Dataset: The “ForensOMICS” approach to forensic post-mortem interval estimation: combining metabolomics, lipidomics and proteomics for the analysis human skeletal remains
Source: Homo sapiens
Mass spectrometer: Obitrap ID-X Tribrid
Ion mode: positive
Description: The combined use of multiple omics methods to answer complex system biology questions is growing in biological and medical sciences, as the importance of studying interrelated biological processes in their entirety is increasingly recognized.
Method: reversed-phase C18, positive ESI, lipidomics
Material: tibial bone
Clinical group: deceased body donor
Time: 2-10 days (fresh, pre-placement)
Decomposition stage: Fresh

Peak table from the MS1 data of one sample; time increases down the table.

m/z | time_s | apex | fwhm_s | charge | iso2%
651.458 | 580 | 7.6e5 | 25 | - | -
926.801 | 581 | 3.0e6 | 10 | 1 | -
990.836 | 581 | 2.8e6 | 14 | 1 | -
782.688 | 581 | 2.7e6 | 4 | 1 | -
935.732 | 581 | 2.3e6 | 23 | - | -
933.716 | 581 | 1.9e6 | 14 | 1 | -
796.668 | 581 | 1.8e6 | 6 | - | -
1018.866 | 581 | 1.5e6 | 7 | 1 | -
1001.822 | 581 | 9.9e5 | 17 | - | -
942.795 | 581 | 9.9e5 | 18 | - | -
822.683 | 581 | 9.3e5 | 10 | - | -
823.686 | 581 | 8.6e5 | 6 | - | -
995.790 | 581 | 7.8e5 | 2 | - | -
797.500 | 581 | 6.6e5 | 13 | - | -
801.662 | 581 | 6.2e5 | 8 | - | -
754.657 | 581 | 6.0e5 | 4 | - | -
643.909 | 581 | 5.6e5 | 5 | - | -
954.828 | 583 | 1.5e6 | 6 | - | -
865.734 | 583 | 1.3e6 | 14 | - | -
968.813 | 583 | 2.8e6 | 16 | - | -
554.395 | 583 | 7.1e5 | 5 | - | -
1038.781 | 583 | 7.0e5 | 19 | - | -
534.389 | 583 | 6.4e5 | 8 | - | -
981.855 | 583 | 6.3e5 | 11 | - | -
873.751 | 584 | 1.3e6 | 10 | - | -
924.644 | 584 | 7.4e5 | 10 | - | -
672.528 | 584 | 6.2e5 | 26 | - | -
594.949 | 584 | 5.5e5 | 4 | - | -
893.765 | 585 | 1.2e6 | 11 | - | -
537.678 | 585 | 8.2e5 | 4 | - | -
690.999 | 585 | 7.8e5 | 26 | - | -
607.766 | 585 | 7.1e5 | 3 | - | -
865.690 | 585 | 7.0e5 | 17 | - | -
864.730 | 585 | 2.2e6 | 14 | - | -
891.750 | 585 | 1.8e6 | 11 | - | -
563.405 | 585 | 1.7e6 | 13 | - | -
491.878 | 585 | 7.5e5 | 10 | - | -
523.003 | 585 | 6.7e5 | 11 | - | -
664.461 | 585 | 5.9e5 | 23 | - | -
872.739 | 586 | 1.4e6 | 14 | - | -
863.675 | 586 | 1.0e6 | 10 | - | -
996.793 | 586 | 7.5e5 | 22 | - | -
567.029 | 586 | 7.3e5 | 15 | - | -
837.659 | 586 | 7.3e5 | 6 | - | -
665.799 | 586 | 7.3e5 | 20 | 3 | -
758.668 | 586 | 6.9e5 | 5 | - | -
624.959 | 586 | 5.8e5 | 4 | - | -
612.428 | 586 | 5.6e5 | 10 | - | -
833.708 | 586 | 3.6e6 | 9 | - | -
912.767 | 586 | 3.5e6 | 15 | - | -
892.760 | 586 | 2.5e6 | 11 | - | -
967.802 | 586 | 2.5e6 | 10 | - | -
838.714 | 586 | 2.5e6 | 10 | - | -
841.693 | 586 | 2.2e6 | 15 | - | -
899.772 | 586 | 1.7e6 | 9 | - | -
941.789 | 586 | 1.4e6 | 18 | - | -
724.626 | 586 | 1.2e6 | 6 | - | -
804.673 | 586 | 1.1e6 | 4 | 1 | -
583.412 | 586 | 9.1e5 | 5 | - | -
815.637 | 586 | 9.0e5 | 5 | - | -
943.723 | 586 | 6.7e5 | 6 | - | -
1017.818 | 586 | 6.2e5 | 16 | - | -
696.595 | 586 | 6.2e5 | 5 | - | -
645.545 | 586 | 6.0e5 | 3 | - | -
890.747 | 587 | 3.2e6 | 10 | - | -
844.704 | 587 | 1.9e6 | 12 | 1 | -
836.698 | 587 | 1.4e6 | 12 | - | -
885.737 | 587 | 1.1e6 | 6 | - | -
991.800 | 587 | 9.1e5 | 14 | - | -
605.552 | 587 | 7.8e5 | 3 | - | -
993.816 | 588 | 1.1e6 | 10 | - | -
666.605 | 588 | 9.8e5 | 4 | - | -
640.589 | 588 | 2.3e6 | 5 | 1 | -
554.061 | 589 | 1.0e6 | 7 | - | -
612.763 | 589 | 6.4e5 | 6 | - | -
918.777 | 589 | 2.5e6 | 10 | 1 | -
904.696 | 589 | 2.2e6 | 9 | 1 | -
992.812 | 589 | 1.8e6 | 9 | - | -
916.763 | 589 | 1.8e6 | 10 | 1 | -
980.849 | 589 | 1.1e6 | 12 | - | -
537.678 | 589 | 6.0e5 | 10 | - | -
995.835 | 589 | 5.8e5 | 13 | - | -
598.422 | 589 | 5.6e5 | 4 | - | -
987.785 | 590 | 3.0e6 | 12 | - | -
1011.863 | 590 | 2.5e6 | 11 | - | -
698.610 | 590 | 2.3e6 | 6 | 1 | -
726.641 | 590 | 2.2e6 | 5 | 1 | -
815.677 | 590 | 1.6e6 | 7 | 1 | -
842.697 | 590 | 1.2e6 | 14 | - | -
534.389 | 590 | 9.0e5 | 13 | - | -
900.775 | 590 | 8.7e5 | 16 | - | -
985.838 | 590 | 8.5e5 | 12 | - | -
369.354 | 590 | 8.2e5 | 11 | - | -
891.705 | 590 | 6.5e5 | 15 | - | -
996.844 | 590 | 5.8e5 | 14 | - | -
942.740 | 590 | 5.5e5 | 5 | - | -
622.442 | 590 | 1.0e6 | 8 | - | -
583.077 | 590 | 9.3e5 | 10 | - | -
627.438 | 590 | 6.3e5 | 8 | - | -
656.584 | 592 | 1.1e6 | 6 | 1 | -
817.717 | 592 | 9.9e5 | 5 | - | -
1012.867 | 592 | 7.4e5 | 12 | - | -
670.613 | 594 | 1.4e6 | 5 | 1 | -
632.634 | 594 | 2.0e6 | 5 | 1 | -
906.261 | 594 | 6.3e5 | 4 | - | -
708.514 | 594 | 5.7e5 | 11 | - | -
789.614 | 594 | 5.6e5 | 4 | - | -
899.677 | 595 | 6.0e5 | 4 | - | -
820.704 | 595 | 3.1e6 | 7 | 1 | -
606.620 | 595 | 2.9e6 | 4 | 1 | -
857.686 | 595 | 2.7e6 | 14 | - | -
884.739 | 595 | 2.6e6 | 4 | 1 | -
913.768 | 595 | 2.6e6 | 15 | - | -
810.719 | 595 | 2.2e6 | 10 | 1 | -
1013.801 | 595 | 1.7e6 | 16 | 1 | -
874.754 | 595 | 1.3e6 | 14 | - | -
568.402 | 595 | 9.3e5 | 7 | - | -
952.762 | 595 | 6.8e5 | 8 | - | -
907.261 | 595 | 6.3e5 | 5 | 1 | -
643.910 | 595 | 6.2e5 | 27 | - | -
604.605 | 596 | 3.7e6 | 5 | 1 | -
954.777 | 596 | 2.3e6 | 12 | 1 | -
1036.876 | 596 | 2.0e6 | 11 | 1 | -
848.735 | 596 | 1.8e6 | 9 | 1 | -
682.600 | 596 | 1.6e6 | 8 | 1 | -
788.611 | 596 | 1.4e6 | 7 | - | -
621.772 | 596 | 1.3e6 | 5 | - | -
644.597 | 596 | 1.0e6 | 5 | - | -
597.753 | 596 | 9.9e5 | 4 | 3 | -
839.754 | 596 | 6.3e5 | 7 | - | -
864.041 | 596 | 5.8e5 | 7 | - | -
519.044 | 596 | 1.4e6 | 4 | - | -
552.354 | 596 | 7.8e5 | 13 | - | -
483.880 | 596 | 6.7e5 | 23 | - | -
651.123 | 597 | 8.5e5 | 7 | - | -
866.100 | 598 | 2.3e6 | 6 | - | -
533.720 | 598 | 1.7e6 | 7 | - | -
563.739 | 598 | 1.1e6 | 8 | - | -
837.092 | 598 | 1.1e6 | 6 | - | -
665.923 | 598 | 1.1e6 | 5 | - | -
989.680 | 598 | 1.0e6 | 7 | - | -
593.090 | 598 | 9.5e5 | 16 | - | -
823.077 | 598 | 8.9e5 | 2 | - | -
536.405 | 598 | 8.8e5 | 16 | - | -
875.756 | 598 | 7.6e5 | 12 | - | -
607.766 | 598 | 7.5e5 | 3 | - | -
496.386 | 598 | 7.0e5 | 7 | - | -
628.465 | 598 | 6.9e5 | 15 | - | -
885.551 | 598 | 6.6e5 | 4 | - | -
554.396 | 598 | 6.2e5 | 6 | - | -
685.568 | 598 | 6.1e5 | 5 | - | -
1012.195 | 598 | 5.7e5 | 5 | - | -
786.683 | 598 | 5.7e5 | 2 | - | -
863.538 | 598 | 5.6e5 | 11 | - | -
637.116 | 598 | 6.4e5 | 4 | - | -
812.699 | 599 | 2.3e6 | 6 | 1 | 20
768.673 | 599 | 2.0e6 | 6 | - | -
904.868 | 599 | 1.2e6 | 8 | - | -
996.871 | 599 | 1.0e6 | 5 | - | -
833.641 | 599 | 1.0e6 | 3 | - | -
1082.807 | 599 | 7.6e5 | 14 | - | -
858.684 | 599 | 7.6e5 | 6 | - | -
1015.807 | 599 | 7.4e5 | 7 | - | -
980.797 | 599 | 6.2e5 | 18 | - | -
903.131 | 599 | 6.1e5 | 6 | - | -
658.478 | 599 | 5.9e5 | 12 | - | -
925.693 | 599 | 5.6e5 | 10 | - | -
912.734 | 601 | 3.0e6 | 21 | - | -
801.699 | 601 | 1.9e6 | 10 | 1 | -
840.728 | 601 | 1.0e6 | 10 | - | -
769.676 | 601 | 9.4e5 | 9 | - | -
1038.781 | 601 | 8.8e5 | 8 | - | -
994.754 | 601 | 5.8e5 | 23 | - | -
968.842 | 601 | 3.5e6 | 15 | 1 | -
822.719 | 601 | 2.7e6 | 9 | - | -
971.790 | 601 | 2.6e6 | 15 | - | -
940.818 | 601 | 2.1e6 | 6 | - | -
708.615 | 601 | 1.7e6 | 13 | 1 | -
838.713 | 601 | 1.5e6 | 6 | 1 | -
910.126 | 601 | 1.3e6 | 4 | - | -
868.710 | 601 | 1.3e6 | 22 | - | -
888.616 | 601 | 9.7e5 | 8 | - | -
584.438 | 601 | 8.6e5 | 10 | - | -
873.752 | 601 | 8.2e5 | 5 | - | -
968.671 | 601 | 7.7e5 | 13 | - | -
1022.888 | 601 | 7.2e5 | 14 | - | -
999.812 | 601 | 6.7e5 | 16 | - | -
945.785 | 601 | 6.5e5 | 4 | - | -
621.896 | 601 | 6.5e5 | 5 | - | -
892.794 | 602 | 7.4e5 | 7 | - | -
820.014 | 602 | 6.5e5 | 16 | - | -
687.936 | 603 | 7.9e5 | 6 | - | -
941.822 | 603 | 1.1e6 | 6 | - | -
924.643 | 603 | 1.1e6 | 22 | - | -
990.182 | 603 | 6.8e5 | 17 | 2 | -
469.395 | 603 | 6.1e5 | 15 | - | -
581.704 | 603 | 5.7e5 | 8 | 3 | -
779.051 | 604 | 6.2e5 | 16 | - | -
1020.882 | 606 | 2.5e6 | 15 | 1 | -
997.807 | 606 | 2.2e6 | 14 | - | -
682.600 | 606 | 1.8e6 | 4 | 1 | -
815.080 | 606 | 1.6e6 | 5 | - | -
823.723 | 606 | 1.2e6 | 11 | - | -
601.472 | 606 | 7.5e5 | 11 | - | -
673.497 | 606 | 6.0e5 | 12 | - | -
734.631 | 607 | 1.1e6 | 9 | 1 | -
665.799 | 607 | 7.4e5 | 18 | - | -
598.421 | 607 | 6.7e5 | 7 | - | -
509.700 | 607 | 6.2e5 | 23 | - | -
913.746 | 608 | 1.5e6 | 12 | - | -
998.809 | 608 | 1.5e6 | 16 | - | -
583.412 | 608 | 5.9e5 | 11 | - | -
866.746 | 609 | 2.7e6 | 12 | 1 | -
817.693 | 609 | 1.4e6 | 8 | 1 | -
651.123 | 609 | 7.1e5 | 3 | - | -
839.675 | 609 | 5.6e5 | 7 | - | -
534.389 | 609 | 6.8e5 | 7 | - | -
873.751 | 609 | 6.0e5 | 4 | - | -
812.699 | 610 | 8.8e5 | 7 | 1 | -
567.364 | 611 | 7.4e5 | 4 | - | -
760.647 | 611 | 8.0e5 | 10 | - | -
919.736 | 612 | 1.7e6 | 12 | - | -
554.061 | 613 | 8.5e5 | 15 | - | -
469.363 | 613 | 5.8e5 | 18 | - | -
956.792 | 613 | 3.7e6 | 14 | - | -
867.706 | 613 | 1.9e6 | 16 | - | -
618.620 | 613 | 1.6e6 | 4 | 1 | -
519.379 | 613 | 1.2e6 | 10 | - | -
838.712 | 613 | 8.2e5 | 3 | - | -
564.361 | 613 | 7.7e5 | 4 | - | -
524.711 | 613 | 7.5e5 | 15 | 3 | -
851.755 | 613 | 6.2e5 | 11 | - | -
523.337 | 613 | 6.2e5 | 11 | - | -
510.035 | 613 | 5.7e5 | 9 | - | -
583.746 | 613 | 5.5e5 | 11 | - | -
893.721 | 613 | 3.5e6 | 12 | 1 | -
946.809 | 613 | 2.8e6 | 6 | 1 | -
660.988 | 613 | 1.2e6 | 7 | - | -
980.850 | 613 | 9.2e5 | 12 | 1 | -
897.716 | 613 | 9.1e5 | 9 | - | -
647.461 | 613 | 8.2e5 | 15 | - | -
508.327 | 613 | 7.4e5 | 13 | 3 | -
620.635 | 613 | 7.3e5 | 4 | - | -
491.878 | 613 | 7.3e5 | 28 | - | -
651.458 | 613 | 7.3e5 | 12 | - | -
923.731 | 613 | 7.1e5 | 7 | - | -
624.959 | 613 | 6.0e5 | 28 | - | -
865.691 | 614 | 1.5e6 | 5 | 1 | -
709.448 | 614 | 1.2e6 | 4 | - | -
593.090 | 614 | 1.0e6 | 5 | - | -
622.442 | 614 | 6.4e5 | 14 | - | -
664.461 | 614 | 6.4e5 | 22 | - | -
537.678 | 614 | 5.8e5 | 11 | 3 | -
859.106 | 614 | 9.2e5 | 17 | - | -
703.541 | 614 | 8.9e5 | 3 | - | -
666.133 | 614 | 8.1e5 | 13 | - | -
557.446 | 614 | 8.1e5 | 16 | - | -
931.638 | 614 | 7.4e5 | 4 | - | -
696.616 | 614 | 6.5e5 | 6 | - | -
839.676 | 614 | 6.0e5 | 7 | - | -
950.730 | 614 | 5.6e5 | 5 | - | -
536.405 | 614 | 5.6e5 | 13 | - | -
891.706 | 615 | 1.7e6 | 14 | 1 | -
850.751 | 615 | 1.3e6 | 11 | - | -
955.778 | 615 | 6.6e5 | 16 | - | -
980.280 | 615 | 6.0e5 | 4 | 1 | -
523.003 | 616 | 7.8e5 | 12 | - | -
917.721 | 616 | 5.9e5 | 14 | - | -
983.810 | 617 | 8.4e5 | 22 | - | -
583.412 | 617 | 7.1e5 | 6 | - | -
612.762 | 617 | 6.1e5 | 16 | - | -
926.802 | 617 | 1.4e6 | 14 | 1 | -
859.702 | 617 | 1.4e6 | 9 | - | -
953.822 | 617 | 9.6e5 | 9 | 1 | -
722.631 | 617 | 7.9e5 | 6 | - | -
597.753 | 618 | 6.4e5 | 9 | - | -
940.797 | 618 | 3.3e6 | 15 | 1 | -
967.801 | 618 | 7.4e5 | 11 | - | -
840.759 | 618 | 6.9e5 | 4 | - | -
968.670 | 619 | 5.7e5 | 12 | - | -
876.767 | 620 | 2.5e6 | 13 | - | -
826.714 | 620 | 1.3e6 | 6 | - | -
966.797 | 620 | 8.4e5 | 12 | - | -
567.029 | 620 | 7.5e5 | 6 | - | -
902.783 | 621 | 1.7e6 | 16 | - | -
668.986 | 621 | 8.1e5 | 8 | - | -
594.949 | 621 | 5.9e5 | 9 | - | -
885.552 | 621 | 5.7e5 | 6 | - | -
1011.864 | 621 | 9.2e5 | 19 | - | -
877.770 | 622 | 1.4e6 | 11 | - | -
888.113 | 622 | 1.3e6 | 10 | - | -
979.719 | 622 | 6.4e5 | 17 | - | -
873.746 | 622 | 5.8e5 | 9 | - | -
867.746 | 624 | 5.8e5 | 5 | - | -
698.610 | 624 | 7.4e5 | 3 | - | -
1010.860 | 625 | 1.9e6 | 13 | - | -
797.500 | 625 | 1.6e6 | 6 | 1 | -
927.708 | 625 | 1.2e6 | 9 | 1 | -
859.106 | 625 | 8.9e5 | 5 | - | -
584.475 | 625 | 8.2e5 | 13 | - | -
596.511 | 625 | 7.5e5 | 34 | - | -
567.029 | 625 | 7.1e5 | 6 | - | -
627.438 | 625 | 6.5e5 | 5 | - | -
980.723 | 625 | 6.2e5 | 7 | - | -
645.499 | 625 | 6.0e5 | 14 | - | -
1012.869 | 625 | 6.0e5 | 14 | - | -
1002.834 | 625 | 5.9e5 | 9 | - | -
363.312 | 625 | 6.1e5 | 36 | - | -
615.496 | 626 | 1.1e6 | 5 | - | -
931.638 | 626 | 7.7e5 | 15 | - | -
886.054 | 626 | 7.3e5 | 4 | - | -
953.722 | 626 | 6.7e5 | 13 | 1 | -
612.428 | 626 | 6.2e5 | 6 | 3 | -
523.474 | 626 | 6.0e5 | 14 | - | -
1169.855 | 626 | 2.6e6 | 2 | - | -
684.615 | 626 | 2.2e6 | 5 | 1 | -
1037.777 | 626 | 2.1e6 | 10 | - | -
920.689 | 626 | 1.9e6 | 4 | - | -
1140.821 | 626 | 1.7e6 | 8 | - | -
923.640 | 626 | 1.5e6 | 23 | - | -
990.180 | 626 | 9.3e5 | 5 | - | -
573.489 | 626 | 8.7e5 | 8 | 1 | -
1082.807 | 626 | 8.6e5 | 17 | - | -
680.600 | 626 | 7.4e5 | 5 | - | -
745.589 | 626 | 6.0e5 | 15 | - | -
577.521 | 626 | 5.6e5 | 12 | - | -
731.461 | 627 | 1.3e6 | 14 | - | -
988.855 | 627 | 1.3e6 | 11 | 1 | -
903.787 | 627 | 1.2e6 | 12 | - | -
975.843 | 627 | 1.1e6 | 22 | - | -
866.601 | 627 | 1.1e6 | 16 | - | -
798.002 | 627 | 1.0e6 | 10 | - | -
846.758 | 627 | 9.5e5 | 4 | - | -
823.077 | 627 | 8.1e5 | 28 | - | -
875.756 | 627 | 7.7e5 | 17 | - | -
607.766 | 627 | 7.5e5 | 12 | - | -
954.152 | 627 | 6.6e5 | 16 | - | -
622.441 | 628 | 5.6e5 | 8 | - | -
699.598 | 628 | 3.9e6 | 5 | 1 | 13
814.714 | 628 | 1.1e6 | 5 | 1 | -
672.629 | 628 | 6.8e5 | 4 | - | -
710.632 | 629 | 3.7e6 | 9 | 1 | 22
634.650 | 629 | 1.8e6 | 5 | 1 | -
744.655 | 629 | 7.0e5 | 5 | - | -
508.327 | 629 | 5.9e5 | 10 | - | -
632.636 | 630 | 3.9e6 | 5 | 1 | -
994.866 | 630 | 2.6e6 | 12 | - | -
753.473 | 630 | 1.7e6 | 7 | - | -
731.962 | 630 | 1.5e6 | 7 | - | -
819.513 | 630 | 1.1e6 | 12 | 2 | -
801.064 | 630 | 7.4e5 | 18 | - | -
910.628 | 630 | 6.8e5 | 7 | - | -
858.103 | 630 | 3.7e6 | 9 | - | -
879.614 | 630 | 3.3e6 | 19 | 2 | -
1124.826 | 630 | 3.3e6 | 12 | - | -
867.750 | 630 | 3.2e6 | 6 | - | -
1168.852 | 630 | 3.0e6 | 4 | - | -
868.759 | 630 | 3.0e6 | 7 | 1 | -
836.591 | 630 | 2.4e6 | 5 | - | -
1052.768 | 630 | 2.2e6 | 4 | 1 | 20
1081.803 | 630 | 2.1e6 | 12 | - | -
924.142 | 630 | 1.9e6 | 7 | - | -
872.774 | 630 | 1.6e6 | 3 | 1 | -
771.054 | 630 | 1.5e6 | 3 | - | -
1009.746 | 630 | 1.3e6 | 12 | - | -
793.067 | 630 | 1.3e6 | 19 | - | -
896.787 | 630 | 1.1e6 | 11 | - | -
757.038 | 630 | 1.1e6 | 14 | - | -
837.092 | 630 | 9.9e5 | 4 | - | -
863.537 | 630 | 9.3e5 | 3 | - | -
833.641 | 630 | 9.2e5 | 5 | - | -
968.847 | 630 | 8.9e5 | 9 | - | -
439.384 | 630 | 7.6e5 | 19 | - | -
685.567 | 630 | 6.5e5 | 9 | - | -
1186.854 | 630 | 5.9e5 | 8 | - | -
710.451 | 630 | 5.7e5 | 8 | - | -
570.423 | 630 | 5.6e5 | 14 | - | -
1036.774 | 631 | 3.3e6 | 19 | - | -
901.627 | 631 | 2.8e6 | 7 | 2 | -
778.549 | 631 | 2.4e6 | 8 | - | -
945.653 | 631 | 2.0e6 | 3 | 1 | -
949.724 | 631 | 1.6e6 | 4 | - | -
822.576 | 631 | 1.5e6 | 11 | - | -
1097.798 | 631 | 1.4e6 | 4 | - | -
775.487 | 631 | 1.2e6 | 7 | 2 | -
967.666 | 631 | 1.1e6 | 11 | 2 | -
1038.781 | 631 | 9.3e5 | 12 | - | -
932.140 | 631 | 9.2e5 | 9 | - | -
842.027 | 631 | 8.6e5 | 8 | - | -
599.505 | 631 | 8.2e5 | 6 | - | -
885.551 | 631 | 6.3e5 | 7 | 2 | -
903.132 | 631 | 6.3e5 | 11 | - | -
995.869 | 632 | 1.8e6 | 11 | 1 | -
753.975 | 632 | 1.3e6 | 7 | - | -
369.353 | 633 | 2.2e6 | 6 | - | -
367.338 | 633 | 2.9e6 | 5 | 1 | -
764.675 | 633 | 1.6e6 | 9 | 1 | -
810.720 | 633 | 1.4e6 | 7 | - | -
647.578 | 633 | 1.4e6 | 6 | 1 | -
709.949 | 633 | 1.2e6 | 11 | - | -
